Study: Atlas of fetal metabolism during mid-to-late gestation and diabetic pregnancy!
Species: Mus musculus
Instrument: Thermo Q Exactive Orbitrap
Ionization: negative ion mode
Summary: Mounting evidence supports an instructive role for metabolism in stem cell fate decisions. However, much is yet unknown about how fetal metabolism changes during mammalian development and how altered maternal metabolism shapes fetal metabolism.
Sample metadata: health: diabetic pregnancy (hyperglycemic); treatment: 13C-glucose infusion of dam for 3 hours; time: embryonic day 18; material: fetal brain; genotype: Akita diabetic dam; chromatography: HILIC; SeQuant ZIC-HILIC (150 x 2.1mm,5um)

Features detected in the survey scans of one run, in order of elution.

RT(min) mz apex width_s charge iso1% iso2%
18.66 602.674 4.6e4 20 - - -
18.66 520.727 3.9e4 17 - - -
18.66 72.960 3.9e4 34 - - -
18.66 306.867 3.3e4 38 - - -
18.66 138.935 2.8e4 27 - - -
18.71 116.993 1.7e5 17 - - -
18.71 398.791 1.6e5 34 - - -
18.71 480.736 1.5e5 45 - - -
18.71 116.971 1.4e5 13 - - -
18.71 160.895 7.5e4 48 - - -
18.71 244.931 6.8e4 38 - - -
18.71 116.952 6.4e4 27 - - -
18.71 482.734 5.1e4 48 - - -
18.71 542.736 4.9e4 31 - - -
18.71 504.781 4.5e4 31 - - -
18.71 182.998 3.8e4 27 - - -
18.71 702.630 3.4e4 17 - - -
18.71 664.673 3.2e4 31 - - -
18.71 780.603 3.0e4 42 - - -
18.71 536.702 2.8e4 42 - - -
18.71 444.778 2.7e4 45 - - -
18.71 324.855 2.0e4 24 - - -
18.71 152.070 1.5e4 45 - - -
18.77 116.924 2.3e5 24 - - -
18.77 238.897 1.4e5 27 - - -
18.77 161.956 9.7e4 35 - - -
18.77 160.969 7.8e4 41 - - -
18.77 72.974 7.4e4 34 - - -
18.77 72.952 7.3e4 27 - - -
18.77 580.693 7.2e4 48 - - -
18.77 400.789 5.9e4 24 - - -
18.77 198.896 4.7e4 24 - - -
18.77 138.922 4.0e4 34 - - -
18.77 72.970 4.0e4 27 - - -
18.77 642.692 3.9e4 48 - - -
18.77 138.897 3.9e4 31 - - -
18.77 560.709 3.6e4 45 - - -
18.77 130.974 3.4e4 38 - - -
18.77 582.690 3.3e4 27 - - -
18.77 220.849 3.2e4 24 - - -
18.77 269.879 2.9e4 34 - - -
18.77 508.732 2.8e4 31 - - -
18.77 578.685 2.8e4 28 - - -
18.77 220.799 2.8e4 31 - - -
18.77 360.835 2.5e4 27 - - -
18.77 552.675 2.5e4 52 - - -
18.77 163.935 2.4e4 31 - - -
18.77 818.559 2.2e4 49 - - -
18.77 856.514 1.7e4 38 - - -
18.83 116.973 2.3e5 35 - - -
18.83 115.974 1.9e5 31 - - -
18.83 177.930 1.7e5 24 - - -
18.83 242.894 1.5e5 27 - - -
18.83 116.962 1.4e5 41 - - -
18.83 141.972 1.4e5 34 - - -
18.83 520.754 1.2e5 38 - - -
18.83 97.982 1.1e5 38 - - -
18.83 116.962 1.1e5 38 - - -
18.83 72.985 1.0e5 31 - - -
18.83 232.904 1.0e5 35 - - -
18.83 344.822 9.6e4 27 - - -
18.83 182.938 9.5e4 20 - - -
18.83 442.781 9.1e4 34 - - -
18.83 400.814 8.8e4 24 - - -
18.83 596.666 8.6e4 42 - - -
18.83 658.666 7.5e4 42 1 31 -
18.83 198.978 7.3e4 31 - - -
18.83 460.753 7.1e4 35 - - -
18.83 116.948 7.0e4 21 - - -
18.83 72.976 6.9e4 14 - - -
18.83 538.726 6.8e4 31 - - -
18.83 150.958 6.6e4 52 - - -
18.83 498.708 6.5e4 55 - - -
18.83 116.942 6.0e4 45 - - -
18.83 116.967 5.8e4 35 - - -
18.83 154.965 5.4e4 31 - - -
18.83 159.964 5.3e4 34 - - -
18.83 236.956 5.2e4 14 - - -
18.83 198.829 5.1e4 20 - - -
18.83 284.885 4.9e4 27 - - -
18.83 522.752 4.8e4 21 - - -
18.83 72.971 4.6e4 21 - - -
18.83 376.809 4.5e4 24 - - -
18.83 202.900 4.5e4 27 - - -
18.83 138.982 4.2e4 41 - - -
18.83 236.872 4.2e4 14 - - -
18.83 119.000 4.1e4 31 - - -
18.83 198.912 4.0e4 21 - - -
18.83 598.664 4.0e4 45 - - -
18.83 154.862 3.9e4 17 - - -
18.83 680.648 3.7e4 38 - - -
18.83 158.910 3.5e4 28 - - -
18.83 622.709 3.1e4 31 - - -
18.83 182.909 3.0e4 24 - - -
18.83 718.603 2.8e4 42 - - -
18.83 676.638 2.8e4 38 1 62 110
18.83 577.687 2.6e4 38 - - -
18.83 74.973 2.5e4 49 - - -
18.83 140.018 2.5e4 24 - - -
18.83 712.596 2.3e4 38 - - -
18.83 734.577 2.1e4 45 - - -
18.83 636.619 1.9e4 38 - - -
18.83 118.922 1.8e4 24 - - -
18.89 294.825 2.2e5 24 - - -
18.89 414.765 1.8e5 38 - - -
18.89 458.755 1.6e5 42 - - -
18.89 496.710 1.6e5 52 - - -
18.89 536.728 1.5e5 35 - - -
18.89 474.728 1.5e5 49 - - -
18.89 376.770 1.2e5 24 - - -
18.89 360.861 1.1e5 21 - - -
18.89 382.843 1.1e5 24 - - -
18.89 194.948 1.1e5 55 - - -
18.89 160.927 1.0e5 14 - - -
18.89 240.857 9.5e4 27 - - -
18.89 134.969 9.1e4 38 - - -
18.89 160.971 8.7e4 21 - - -
18.89 558.710 8.4e4 55 - - -
18.89 285.853 8.0e4 27 - - -
18.89 159.005 7.7e4 38 - - -
18.89 160.941 7.6e4 31 - - -
18.89 98.947 7.6e4 21 - - -
18.89 498.773 6.9e4 17 - - -
18.89 416.763 6.7e4 31 - - -
18.89 160.955 6.5e4 35 - - -
18.89 476.727 6.4e4 42 - - -
18.89 301.827 6.3e4 21 - - -
18.89 266.010 6.2e4 83 - - -
18.89 161.001 5.7e4 24 - - -
18.89 620.710 5.3e4 55 - - -
18.89 160.954 5.2e4 34 - - -
18.89 100.963 4.8e4 34 - - -
18.89 154.936 4.8e4 17 - - -
18.89 674.640 4.8e4 52 - - -
18.89 203.907 4.7e4 31 - - -
18.89 634.621 4.6e4 35 - - -
18.89 97.964 4.2e4 31 - - -
18.89 638.682 4.2e4 38 - - -
18.89 314.850 4.0e4 69 - - -
18.89 179.909 4.0e4 27 - - -
18.89 115.015 3.7e4 35 - - -
18.89 340.813 3.7e4 24 - - -
18.89 141.953 3.6e4 24 - - -
18.89 138.959 3.6e4 34 - - -
18.89 392.783 3.5e4 24 - - -
18.89 618.648 3.2e4 52 - - -
18.89 401.783 3.1e4 28 - - -
18.89 362.859 3.1e4 21 - - -
18.89 150.946 3.1e4 31 - - -
18.89 598.728 2.8e4 35 - - -
18.89 628.665 2.8e4 28 - - -
18.89 509.731 2.7e4 35 - - -
18.89 340.829 2.7e4 66 - - -
18.89 440.769 2.6e4 25 - - -
18.89 296.823 2.5e4 14 - - -
18.89 756.559 2.3e4 28 - - -
18.89 95.004 2.3e4 138 - - -
18.89 240.895 2.2e4 20 - - -
18.89 224.882 2.1e4 21 - - -
18.89 802.584 2.1e4 35 - - -
18.89 280.849 2.1e4 24 - - -
18.89 139.992 2.0e4 28 - - -
18.89 190.891 1.8e4 55 - - -
18.89 180.951 1.7e4 24 - - -
18.89 354.827 1.7e4 21 - - -
18.89 714.594 1.6e4 38 - - -
18.89 234.902 1.6e4 59 - - -
18.94 116.955 2.0e5 31 - - -
18.94 256.869 1.1e5 27 - - -
18.94 172.916 1.1e5 90 - - -
18.94 72.962 1.0e5 24 - - -
18.94 512.683 9.1e4 45 - - -
18.94 430.738 7.2e4 52 - - -
18.94 198.874 7.2e4 31 - - -
18.94 116.952 6.8e4 27 - - -
18.94 160.943 6.8e4 31 - - -
18.94 174.923 6.5e4 27 - - -
18.94 116.964 6.0e4 31 - - -
18.94 574.684 6.0e4 35 - - -
18.94 154.893 5.6e4 27 - - -
18.94 236.821 5.3e4 24 - - -
18.94 156.938 5.3e4 94 - - -
18.94 116.950 4.3e4 38 - - -
18.94 196.925 4.2e4 31 - - -
18.94 612.640 4.1e4 49 - - -
18.94 432.736 3.9e4 28 - - -
18.94 154.907 3.8e4 24 - - -
18.94 134.924 3.6e4 35 - - -
18.94 576.682 3.1e4 31 - - -
18.94 698.621 3.0e4 52 - - -
18.94 160.963 2.8e4 28 - - -
18.94 244.892 2.6e4 24 - - -
18.94 619.678 2.5e4 35 - - -
18.94 222.020 2.5e4 90 - - -
18.94 758.622 2.5e4 31 - - -
18.94 118.942 2.4e4 28 - - -
18.94 497.741 2.4e4 49 - - -
18.94 160.976 2.2e4 24 - - -
18.94 95.974 2.2e4 28 - - -
18.94 139.956 2.1e4 28 - - -
